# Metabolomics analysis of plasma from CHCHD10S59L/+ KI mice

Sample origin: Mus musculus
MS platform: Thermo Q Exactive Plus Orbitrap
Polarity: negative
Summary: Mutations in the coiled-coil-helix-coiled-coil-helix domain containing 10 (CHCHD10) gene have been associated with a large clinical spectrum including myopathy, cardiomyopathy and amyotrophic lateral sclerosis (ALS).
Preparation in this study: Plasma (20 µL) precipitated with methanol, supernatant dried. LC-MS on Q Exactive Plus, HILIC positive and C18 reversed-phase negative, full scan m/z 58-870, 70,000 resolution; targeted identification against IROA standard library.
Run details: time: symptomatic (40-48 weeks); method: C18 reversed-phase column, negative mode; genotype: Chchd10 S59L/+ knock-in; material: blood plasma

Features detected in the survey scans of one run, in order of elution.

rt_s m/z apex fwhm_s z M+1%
557 118.926 3.0e5 1 - -
558 179.034 1.7e5 9 - -
558 187.116 1.5e5 5 - -
558 245.103 4.5e5 4 1 16
558 229.119 3.9e5 4 1 14
558 261.135 3.8e5 7 - -
558 118.926 3.1e5 2 - -
558 251.102 2.9e5 4 - -
558 355.225 2.8e5 4 1 21
559 216.124 1.5e5 4 - -
559 254.140 5.2e5 4 - -
559 130.086 2.3e5 16 - -
560 202.072 1.5e5 17 - -
560 387.121 1.6e5 2 1 31
561 331.078 1.9e5 4 - -
561 329.028 1.7e5 5 1 17
561 263.091 9.4e5 4 1 14
562 485.107 2.2e5 3 1 21
562 308.112 4.1e5 3 1 18
562 246.992 4.0e5 5 1 9
563 75.007 5.7e5 23 - -
563 353.209 4.7e5 3 1 20
563 254.067 3.1e5 3 1 14
563 574.306 1.9e5 3 1 36
563 298.130 2.7e5 5 1 15
563 389.173 1.5e5 3 - -
564 239.090 3.1e5 5 1 13
564 612.332 2.6e5 3 2 67
564 294.016 2.3e5 3 - -
564 226.028 3.2e5 3 - -
565 252.124 2.2e5 3 - -
565 171.102 2.1e5 5 - -
565 146.960 5.0e5 8 - -
565 118.926 3.7e5 7 - -
566 257.101 5.7e5 3 1 12
566 173.926 2.2e5 44 - -
566 283.119 6.5e5 4 1 20
566 184.915 2.1e5 46 - -
567 369.204 2.9e5 3 1 20
567 285.183 6.5e5 3 1 16
567 357.204 2.8e5 4 1 19
567 185.081 2.9e5 9 - -
567 273.089 2.0e5 8 1 17
567 401.230 8.4e5 5 1 22
567 156.102 4.4e5 11 - -
567 433.256 3.3e5 4 1 21
567 336.105 2.2e5 4 1 21
567 373.178 2.2e5 3 1 29
568 322.128 3.6e5 3 1 17
568 229.108 3.6e5 4 1 19
568 259.119 2.4e5 5 - -
569 231.087 4.4e5 6 1 14
569 118.926 3.4e5 2 - -
569 269.013 2.2e5 4 - -
569 200.092 6.1e5 9 - -
569 205.011 2.0e5 6 - -
570 373.235 3.0e5 4 1 24
570 230.082 1.9e5 3 - -
570 118.926 3.3e5 1 - -
570 93.033 1.9e5 6 - -
570 329.123 3.5e5 4 1 18
571 221.082 4.0e5 4 1 14
571 317.115 2.2e5 3 - -
572 299.162 8.2e5 3 1 19
572 207.043 1.7e5 5 - -
573 211.097 2.7e5 20 - -
573 213.963 6.8e5 18 1 9
573 118.926 3.4e5 4 - -
573 157.011 2.9e5 46 - -
573 306.060 1.8e5 3 - -
573 471.181 7.1e5 3 1 32
573 375.206 5.8e5 3 1 21
573 168.102 2.5e5 3 - -
574 453.223 1.6e5 3 1 26
574 257.101 5.3e5 3 1 12
574 571.234 4.8e5 3 1 38
574 310.932 4.5e5 43 - -
574 311.112 2.0e5 5 - -
574 612.824 1.6e5 4 2 83
574 159.102 5.1e5 3 1 14
574 360.955 2.5e5 5 - -
574 110.975 2.3e5 7 - -
574 434.960 1.6e5 5 - -
575 361.151 2.5e5 4 1 21
575 164.927 4.4e5 47 - -
575 225.113 2.9e5 4 - -
575 92.025 1.7e5 4 - -
575 366.972 3.2e5 5 - -
575 244.127 2.5e5 5 - -
575 245.103 2.2e5 5 - -
575 378.919 3.2e5 36 - -
575 428.943 1.5e5 5 - -
576 180.972 5.9e5 44 - -
576 160.976 5.0e5 45 - -
576 268.156 9.1e5 3 1 16
576 254.067 5.7e5 3 - -
576 234.077 2.3e5 9 - -
577 244.029 4.1e5 10 - -
577 227.093 2.2e5 4 - -
577 245.140 4.3e5 7 1 15
577 103.919 4.2e5 17 - -
577 261.038 3.0e5 3 - -
577 193.050 9.5e5 4 1 12
577 255.085 2.9e5 4 - -
577 143.107 5.3e5 7 1 12
577 118.926 3.5e5 4 - -
577 464.244 1.5e5 3 - -
578 248.961 7.5e5 41 1 5
578 373.235 6.1e5 3 1 20
578 316.948 4.2e5 34 - -
578 146.960 5.3e5 15 - -
578 304.915 2.3e5 42 - -
579 134.894 3.4e5 20 - -
579 324.047 1.8e5 2 - -
579 317.115 2.3e5 3 - -
579 256.059 1.7e5 2 - -
579 384.936 1.5e5 20 - -
580 197.118 1.5e5 3 - -
580 311.162 3.2e5 5 1 23
580 232.127 2.6e5 4 - -
580 239.060 1.6e5 7 - -
581 258.171 1.6e5 3 - -
581 228.124 1.0e6 6 - -
581 313.177 4.5e5 3 - -
581 340.041 1.7e5 4 - -
581 457.165 9.2e5 3 1 35
581 253.106 3.5e5 4 - -
581 118.926 3.4e5 1 - -
581 324.055 3.2e5 4 - -
581 175.097 3.1e5 12 - -
581 304.026 3.0e5 4 - -
581 363.188 2.4e5 2 - -
581 117.018 2.1e5 34 - -
581 388.209 1.8e5 3 - -
581 509.136 1.8e5 4 - -
581 612.824 8.2e5 3 2 60
581 169.086 6.5e5 3 - -
581 361.191 5.9e5 3 - -
581 289.023 3.2e5 5 - -
581 329.161 3.0e5 3 - -
581 245.056 2.7e5 5 - -
581 256.119 2.1e5 5 - -
581 375.203 1.7e5 2 - -
582 339.038 1.1e6 6 - -
582 651.236 2.4e5 3 - -
582 645.219 2.2e5 3 - -
582 153.091 1.8e5 5 - -
582 428.114 9.5e5 3 1 29
582 309.005 9.4e5 5 1 17
582 287.023 5.8e5 4 - -
582 267.039 4.8e5 6 - -
582 348.998 3.6e5 5 - -
582 454.239 3.5e5 2 - -
582 343.188 3.1e5 9 - -
582 400.008 2.8e5 5 - -
582 123.080 2.7e5 4 - -
582 431.123 2.1e5 3 - -
582 503.120 2.1e5 4 - -
582 638.202 2.0e5 2 - -
582 269.036 1.9e5 5 - -
582 333.024 1.8e5 4 - -
582 270.021 1.7e5 3 - -
582 453.105 1.6e5 3 - -
582 229.108 1.6e5 5 - -
582 223.074 1.5e5 3 - -
582 673.218 1.5e5 3 - -
582 255.073 3.2e5 5 - -
582 293.041 2.1e5 6 - -
582 660.184 1.8e5 2 - -
582 667.202 1.7e5 3 - -
582 225.053 9.5e5 5 1 13
582 68.994 9.1e5 49 - -
582 118.926 3.4e5 2 - -
582 261.021 1.9e5 4 - -
582 451.105 1.5e5 3 - -
582 467.995 1.5e5 5 - -
583 213.113 3.4e5 5 - -
583 357.011 1.9e5 4 - -
583 475.013 1.7e5 7 - -
583 386.029 1.7e5 5 - -
583 291.019 1.6e5 4 - -
583 292.117 1.5e5 5 - -
583 345.055 1.1e6 6 1 15
583 332.021 9.2e5 5 - -
583 318.041 6.1e5 5 - -
583 496.102 2.1e5 2 - -
583 97.065 1.8e5 4 - -
583 269.140 1.9e5 6 - -
584 261.008 6.0e5 5 1 17
584 118.926 3.7e5 1 - -
584 328.026 1.9e5 4 - -
584 215.129 2.2e5 5 - -
584 295.167 2.4e5 2 - -
584 109.028 1.9e5 2 - -
584 413.042 3.1e5 7 - -
585 407.025 3.2e5 7 - -
585 118.926 3.1e5 1 - -
585 212.002 1.6e5 8 - -
585 257.103 1.5e5 6 - -
585 299.162 3.5e5 9 - -
